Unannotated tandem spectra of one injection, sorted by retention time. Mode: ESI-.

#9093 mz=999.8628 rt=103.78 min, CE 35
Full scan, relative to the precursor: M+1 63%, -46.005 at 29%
{"m_z": [748.5914, 759.1163, 817.3365, 835.0339, 932.4357, 937.5923, 956.8479, 958.5674, 982.3595, 983.1150],
 "I": [50.4, 36.4, 25.0, 47.2, 30.2, 28.5, 45.6, 43.6, 100.0, 50.5]}

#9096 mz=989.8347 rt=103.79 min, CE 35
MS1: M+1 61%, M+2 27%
{"m_z": [514.3461, 827.9928, 852.5443, 897.1443, 899.4794, 905.0144, 943.8685, 946.6266, 971.7183, 974.0631],
 "I": [33.8, 45.0, 25.0, 42.7, 24.5, 25.0, 29.3, 29.7, 100.0, 49.5]}

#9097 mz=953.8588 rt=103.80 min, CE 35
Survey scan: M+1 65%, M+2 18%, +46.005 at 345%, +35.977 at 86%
{"m_z": [699.5745, 700.6607, 938.8873],
 "I": [20.4, 43.8, 100.0]}

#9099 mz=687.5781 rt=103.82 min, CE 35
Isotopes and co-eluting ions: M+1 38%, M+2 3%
{"m_z": [641.6177, 669.5995],
 "I": [100.0, 3.1]}

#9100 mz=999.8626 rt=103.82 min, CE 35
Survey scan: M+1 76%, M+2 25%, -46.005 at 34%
{"m_z": [580.6161, 719.7531, 734.4304, 762.6958, 770.6467, 898.7812, 920.7263, 982.4211, 983.7310, 984.7412],
 "I": [21.7, 14.9, 18.9, 15.3, 31.0, 19.9, 13.7, 100.0, 19.9, 20.0]}

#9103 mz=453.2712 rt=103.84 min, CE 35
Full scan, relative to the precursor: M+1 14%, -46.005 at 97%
{"m_z": [391.4710, 395.2539, 407.3338, 409.3766, 435.2769],
 "I": [8.9, 4.0, 100.0, 6.8, 18.5]}

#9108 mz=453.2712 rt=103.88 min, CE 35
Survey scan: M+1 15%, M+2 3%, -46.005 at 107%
{"m_z": [407.2812, 408.7823, 434.8733, 435.4813],
 "I": [100.0, 4.9, 6.1, 15.8]}

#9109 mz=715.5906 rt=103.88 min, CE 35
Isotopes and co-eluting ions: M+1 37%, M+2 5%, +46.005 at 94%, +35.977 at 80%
{"m_z": [461.3297, 699.6291],
 "I": [41.1, 100.0]}

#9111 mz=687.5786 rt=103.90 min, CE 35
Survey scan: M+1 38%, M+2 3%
{"m_z": [641.6472, 669.2945],
 "I": [100.0, 3.1]}

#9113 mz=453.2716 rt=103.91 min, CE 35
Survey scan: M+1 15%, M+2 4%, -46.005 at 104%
{"m_z": [407.2901, 409.4285, 434.6976, 435.5056],
 "I": [100.0, 3.9, 3.3, 14.4]}

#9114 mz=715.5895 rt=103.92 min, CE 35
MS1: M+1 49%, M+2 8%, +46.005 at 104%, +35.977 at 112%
{"m_z": [461.3653, 699.5820],
 "I": [40.8, 100.0]}

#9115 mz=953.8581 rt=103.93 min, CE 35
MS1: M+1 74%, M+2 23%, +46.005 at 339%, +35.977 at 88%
{"m_z": [699.7043, 700.6152, 938.3493, 938.9759],
 "I": [31.6, 49.7, 10.3, 100.0]}

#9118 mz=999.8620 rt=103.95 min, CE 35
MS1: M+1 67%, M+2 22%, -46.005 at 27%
{"m_z": [541.4972, 665.4745, 686.3477, 729.8081, 809.9658, 835.6147, 845.6974, 939.7427, 965.8105, 983.7065],
 "I": [22.6, 22.5, 12.6, 21.2, 14.9, 12.9, 14.6, 24.9, 12.1, 100.0]}

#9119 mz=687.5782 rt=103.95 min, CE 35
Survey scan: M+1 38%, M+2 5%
{"m_z": [601.5463, 621.6679, 627.6720, 629.4670, 631.4567, 643.4669, 644.3586, 645.5537, 647.7106, 671.5735],
 "I": [8.6, 11.3, 18.1, 8.1, 8.9, 59.7, 8.3, 44.9, 10.9, 100.0]}

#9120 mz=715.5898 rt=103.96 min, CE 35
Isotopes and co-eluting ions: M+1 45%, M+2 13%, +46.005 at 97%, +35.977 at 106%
{"m_z": [461.3526, 699.7097],
 "I": [41.6, 100.0]}

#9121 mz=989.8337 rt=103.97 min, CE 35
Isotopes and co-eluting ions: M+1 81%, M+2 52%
{"m_z": [464.8439, 708.7979, 724.6234, 774.5491, 791.0790, 875.7717, 930.3337, 947.6821, 953.7611, 962.4033],
 "I": [40.1, 52.7, 49.0, 100.0, 35.1, 34.9, 27.2, 29.5, 56.7, 51.4]}

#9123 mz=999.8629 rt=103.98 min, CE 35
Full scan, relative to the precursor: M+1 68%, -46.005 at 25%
{"m_z": [499.1983, 729.4261, 786.1591, 796.1686, 809.2705, 894.0834, 955.4636, 979.9287, 981.5157, 982.4427],
 "I": [20.3, 18.7, 24.5, 34.4, 9.9, 13.1, 32.9, 13.2, 92.8, 100.0]}

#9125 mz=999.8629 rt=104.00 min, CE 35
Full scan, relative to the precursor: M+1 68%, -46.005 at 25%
{"m_z": [355.3676, 442.7892, 651.8842, 703.8535, 729.6944, 814.0815, 841.6388, 939.6733, 983.3503, 984.2020],
 "I": [27.5, 67.6, 44.4, 28.9, 33.1, 70.0, 91.6, 41.7, 100.0, 68.3]}

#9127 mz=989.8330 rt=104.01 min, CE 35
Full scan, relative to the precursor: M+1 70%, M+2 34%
{"m_z": [651.4221, 737.0925, 846.8818, 885.6128, 925.5308, 932.9434, 955.3474, 963.1044, 971.8302, 975.2251],
 "I": [26.5, 50.3, 18.0, 77.7, 30.9, 35.3, 100.0, 70.5, 70.4, 25.2]}

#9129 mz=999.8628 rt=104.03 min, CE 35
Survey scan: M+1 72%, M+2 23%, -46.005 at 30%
{"m_z": [592.4880, 673.7487, 799.3706, 803.6367, 825.2375, 828.2140, 963.5514, 981.3286, 982.3040, 983.8533],
 "I": [12.7, 12.7, 13.1, 27.4, 15.1, 15.5, 14.0, 100.0, 24.0, 22.9]}

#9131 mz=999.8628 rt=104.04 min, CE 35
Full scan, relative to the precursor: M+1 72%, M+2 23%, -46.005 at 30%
{"m_z": [339.3614, 571.5442, 913.5659, 920.1593, 925.5354, 939.9612, 941.5405, 957.8804, 969.6520, 983.7234],
 "I": [22.9, 31.1, 20.3, 44.4, 36.7, 57.7, 50.4, 65.1, 20.3, 100.0]}

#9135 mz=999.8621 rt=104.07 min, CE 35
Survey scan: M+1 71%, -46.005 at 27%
{"m_z": [465.4622, 611.4498, 639.7179, 830.9064, 873.6598, 927.6846, 954.0773, 980.0906, 981.5371, 982.5945],
 "I": [21.8, 13.6, 26.0, 100.0, 13.2, 10.4, 17.8, 8.3, 88.3, 84.5]}

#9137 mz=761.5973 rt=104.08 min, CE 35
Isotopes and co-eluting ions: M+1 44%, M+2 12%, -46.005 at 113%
{"m_z": [507.2425, 508.2489, 715.5331, 717.6776, 725.4072, 741.0793, 743.6132, 744.7436, 745.6636, 746.5804],
 "I": [45.6, 16.5, 18.1, 45.8, 22.4, 13.7, 100.0, 18.8, 18.0, 32.6]}

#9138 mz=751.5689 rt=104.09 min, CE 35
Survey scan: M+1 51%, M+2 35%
{"m_z": [549.5976, 689.7883, 690.6758, 691.6837, 705.3576, 706.9461, 707.6874, 715.5630, 732.6672, 733.6386],
 "I": [14.3, 16.6, 14.6, 29.3, 22.7, 28.1, 13.1, 100.0, 38.7, 75.0]}

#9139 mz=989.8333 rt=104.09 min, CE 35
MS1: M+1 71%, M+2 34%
{"m_z": [571.4233, 610.6859, 721.9364, 783.4896, 848.7495, 931.6956, 947.9617, 955.8679, 973.3872, 975.5033],
 "I": [22.7, 43.9, 100.0, 26.6, 22.7, 29.4, 17.8, 25.1, 48.2, 38.3]}

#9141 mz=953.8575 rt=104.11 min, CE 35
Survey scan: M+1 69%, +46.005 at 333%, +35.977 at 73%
{"m_z": [699.6945, 937.9090],
 "I": [100.0, 100.0]}

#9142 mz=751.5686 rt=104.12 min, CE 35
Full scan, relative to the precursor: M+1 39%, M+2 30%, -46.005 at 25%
{"m_z": [579.5763, 689.6361, 690.8128, 691.5564, 693.6096, 705.6343, 707.0339, 715.4459, 732.5007, 733.6219],
 "I": [11.8, 10.8, 11.1, 25.9, 18.3, 11.3, 17.4, 100.0, 52.9, 92.0]}

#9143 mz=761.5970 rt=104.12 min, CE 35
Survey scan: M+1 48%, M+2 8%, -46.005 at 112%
{"m_z": [507.3217, 508.2480, 699.7008, 701.5146, 703.6302, 717.7363, 743.5771, 744.5483, 745.6253, 746.5112],
 "I": [59.4, 34.1, 22.0, 17.4, 21.0, 38.9, 100.0, 15.5, 24.0, 25.1]}

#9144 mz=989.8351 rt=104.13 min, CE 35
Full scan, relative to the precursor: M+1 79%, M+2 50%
{"m_z": [327.3583, 506.4057, 801.4896, 817.7419, 829.9652, 889.6245, 894.1097, 917.8246, 937.6115, 973.7834],
 "I": [35.8, 23.5, 72.4, 27.4, 29.5, 70.7, 38.2, 32.0, 29.7, 100.0]}

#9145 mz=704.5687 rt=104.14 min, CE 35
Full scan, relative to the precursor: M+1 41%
{"m_z": [448.3657, 449.3878, 450.4628, 650.6765, 659.8671, 660.7684, 685.6526, 686.5228, 687.6370, 688.6745],
 "I": [22.9, 43.1, 26.9, 28.0, 36.1, 22.0, 56.9, 100.0, 78.5, 72.6]}

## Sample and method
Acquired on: LTQ-FT (Thermo Fisher Scientific)
Sample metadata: blank injection
Title: LC-MS analysis of parsley
